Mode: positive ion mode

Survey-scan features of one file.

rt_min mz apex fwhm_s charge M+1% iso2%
17.40 645.555 5.7e1 7 - - -
17.40 510.468 4.3e1 4 - - -
17.40 679.643 3.9e1 4 - - -
17.40 772.636 3.1e1 5 - - -
17.40 724.626 3.1e1 2 - - -
17.41 619.549 7.5e1 4 - - -
17.41 777.501 4.3e1 3 - - -
17.41 520.447 4.1e1 14 - - -
17.41 726.626 3.1e1 4 - - -
17.41 509.435 2.8e1 5 - - -
17.41 478.380 1.4e1 4 - - -
17.41 479.413 1.2e1 5 - - -
17.41 444.308 1.2e1 6 - - -
17.42 607.547 7.6e1 9 - - -
17.42 629.519 4.9e1 3 - - -
17.42 421.304 4.3e1 6 - - -
17.42 558.457 3.9e1 14 - - -
17.42 613.495 3.5e1 6 - - -
17.42 715.630 2.7e1 2 - - -
17.42 625.472 2.3e1 4 - - -
17.42 504.427 2.0e1 4 - - -
17.43 649.571 6.9e1 4 - - -
17.43 696.593 6.2e1 5 - - -
17.43 482.430 2.6e1 3 - - -
17.44 553.510 4.9e1 6 - - -
17.44 625.609 3.1e1 5 - - -
17.44 229.135 3.0e1 6 - - -
17.44 766.670 2.3e1 4 - - -
17.45 534.459 5.7e1 16 - - -
17.45 823.469 4.0e1 5 - - -
17.45 535.459 3.6e1 4 - - -
17.45 518.417 2.7e1 3 - - -
17.45 528.507 2.4e1 4 - - -
17.45 577.500 6.0e1 23 - - -
17.45 603.510 5.9e1 4 - - -
17.45 560.466 5.8e1 6 - - -
17.45 614.510 5.6e1 17 - - -
17.45 567.525 5.3e1 6 - - -
17.45 671.560 4.8e1 8 - - -
17.45 556.538 4.6e1 7 - - -
17.45 654.571 4.4e1 4 - - -
17.45 687.596 4.0e1 5 - - -
17.45 545.427 3.6e1 7 - - -
17.45 745.627 3.4e1 5 - - -
17.45 494.428 3.2e1 8 - - -
17.45 504.412 2.4e1 4 - - -
17.45 771.659 1.8e1 4 - - -
17.45 673.845 1.5e1 5 - - -
17.45 440.919 1.4e1 6 - - -
17.46 362.906 4.8e1 9 - - -
17.46 597.575 3.6e1 3 - - -
17.46 731.645 3.1e1 10 - - -
17.46 542.507 3.1e1 6 - - -
17.46 498.864 3.1e1 6 - - -
17.46 182.184 3.0e1 6 - - -
17.46 583.446 2.0e1 3 - - -
17.46 555.402 1.6e1 3 - - -
17.47 617.529 5.7e1 8 - - -
17.47 686.585 5.3e1 3 - - -
17.47 561.473 5.0e1 4 - - -
17.47 549.465 4.5e1 4 - - -
17.47 710.604 4.5e1 4 - - -
17.47 455.290 3.2e1 3 - - -
17.47 523.468 2.9e1 3 - - -
17.47 543.423 2.8e1 5 - - -
17.47 519.427 2.2e1 5 - - -
17.47 217.099 2.0e1 11 - - -
17.48 1021.551 6.9e1 14 1 66 -
17.48 602.506 6.7e1 3 - - -
17.48 579.509 6.6e1 16 - - -
17.48 642.546 5.1e1 7 - - -
17.48 705.623 5.1e1 7 - - -
17.48 551.486 5.0e1 10 - - -
17.48 689.610 4.0e1 5 - - -
17.48 583.552 3.6e1 3 - - -
17.48 555.531 3.3e1 3 - - -
17.48 401.907 3.2e1 6 - - -
17.48 492.411 1.8e1 4 - - -
17.49 674.592 7.6e1 4 1 67 -
17.49 524.476 6.0e1 12 - - -
17.49 668.559 5.1e1 9 - - -
17.49 600.500 5.0e1 6 - - -
17.49 522.465 4.9e1 12 - - -
17.49 586.494 4.4e1 4 - - -
17.49 570.547 3.9e1 7 - - -
17.49 691.636 3.6e1 9 - - -
17.49 541.511 3.1e1 9 - - -
17.49 482.437 2.8e1 4 - - -
17.49 776.699 2.4e1 4 - - -
17.49 359.215 1.5e1 6 - - -
17.49 124.086 1.2e1 5 - - -
17.50 658.578 7.3e1 4 - - -
17.50 562.484 6.9e1 6 - - -
17.50 575.485 5.0e1 7 - - -
17.50 629.523 4.8e1 6 - - -
17.50 587.474 4.5e1 7 - - -
17.50 683.578 4.0e1 4 - - -
17.50 714.614 3.9e1 2 - - -
17.50 572.477 3.7e1 6 - - -
17.50 742.654 2.9e1 7 - - -
17.50 750.622 2.9e1 5 - - -
17.50 514.499 2.7e1 6 - - -
17.50 326.855 1.6e1 3 - - -
17.50 515.328 1.6e1 4 - - -
17.50 536.478 6.0e1 13 - - -
17.50 563.487 4.7e1 16 - - -
17.50 510.466 4.6e1 11 - - -
17.50 555.524 3.8e1 16 - - -
17.50 634.827 1.9e1 6 - - -
17.50 495.412 1.6e1 4 - - -
17.50 450.373 1.5e1 6 - - -
17.51 588.500 6.6e1 17 - - -
17.51 441.267 5.2e1 10 - - -
17.51 640.526 4.6e1 3 - - -
17.51 673.591 3.9e1 4 - - -
17.51 685.591 3.3e1 6 - - -
17.51 717.609 3.3e1 5 - - -
17.51 478.404 1.9e1 3 - - -
17.51 767.652 1.3e1 4 - - -
17.52 633.552 7.4e1 14 - - -
17.52 678.622 7.1e1 9 - - -
17.52 619.540 6.6e1 16 - - -
17.52 602.518 6.6e1 7 - - -
17.52 642.533 5.4e1 6 - - -
17.52 684.579 5.4e1 10 - - -
17.52 586.484 4.6e1 6 - - -
17.52 733.651 3.0e1 5 - - -
17.52 468.413 2.2e1 3 - - -
17.53 644.558 6.9e1 11 - - -
17.53 628.526 5.8e1 14 - - -
17.53 522.455 5.5e1 10 - - -
17.53 627.503 4.4e1 8 - - -
17.53 215.119 3.4e1 7 - - -
17.53 542.517 3.3e1 7 - - -
17.53 419.293 2.8e1 4 - - -
17.53 715.629 2.5e1 3 - - -
17.53 518.419 2.1e1 3 - - -
17.54 674.599 6.8e1 5 - - -
17.54 672.575 6.3e1 6 - - -
17.54 617.519 5.6e1 6 - - -
17.54 696.599 5.1e1 8 - - -
17.54 641.519 4.8e1 10 - - -
17.54 537.479 3.2e1 7 - - -
17.54 571.444 3.2e1 3 - - -
17.55 688.603 6.9e1 12 - - -
17.55 661.583 6.3e1 13 - - -
17.55 623.568 6.3e1 12 - - -
17.55 693.602 4.9e1 3 - - -
17.55 625.592 4.2e1 4 - - -
17.55 549.467 4.2e1 5 - - -
17.55 712.616 4.2e1 7 - - -
17.55 129.988 3.7e1 5 - - -
17.55 229.136 3.5e1 7 - - -
17.55 528.498 2.9e1 4 - - -
17.55 741.799 1.9e1 4 - - -
17.56 658.561 6.5e1 7 - - -
17.56 647.566 5.8e1 6 - - -
17.56 637.588 5.6e1 10 - - -
17.56 682.592 5.4e1 4 - - -
17.56 600.507 5.3e1 10 - - -
17.56 669.556 4.7e1 6 - - -
17.56 523.459 3.1e1 4 - - -
17.56 304.959 2.9e1 7 - - -
17.56 541.523 2.9e1 5 - - -
17.56 484.446 2.1e1 4 - - -
17.56 505.407 2.0e1 6 - - -
17.56 571.561 1.3e1 4 - - -
17.56 568.530 7.4e1 4 - - -
17.56 508.446 3.5e1 6 - - -
17.57 591.516 7.3e1 15 - - -
17.57 698.604 5.6e1 11 - - -
17.57 413.233 3.1e1 3 - - -
17.57 527.498 2.6e1 10 - - -
17.58 603.510 5.9e1 9 - - -
17.58 673.578 5.0e1 5 - - -
17.58 645.552 4.5e1 4 - - -
17.58 102.095 2.3e1 6 - - -
17.59 365.865 1.7e1 4 - - -
17.60 576.499 6.9e1 3 - - -
17.60 615.511 4.2e1 10 - - -
17.60 533.427 2.9e1 4 - - -
17.60 569.542 2.4e1 5 - - -
17.60 511.470 2.4e1 9 - - -
17.60 776.660 1.6e1 4 - - -
17.61 638.602 6.6e1 4 - - -
17.61 550.491 6.1e1 6 - - -
17.61 663.600 5.6e1 6 - - -
17.61 105.958 5.1e1 6 - - -
17.61 627.514 3.9e1 4 - - -
17.61 613.496 3.4e1 3 - - -
17.61 625.468 2.6e1 6 - - -
17.61 523.463 2.4e1 5 - - -
17.61 102.131 4.6e1 7 - - -
17.61 732.656 4.0e1 4 - - -
17.61 681.546 3.6e1 4 - - -
17.61 598.476 3.0e1 4 - - -
17.62 129.992 5.6e1 13 - - -
17.62 649.582 5.3e1 3 - - -
17.62 601.485 3.7e1 3 - - -
17.62 1222.625 2.5e1 4 - - -
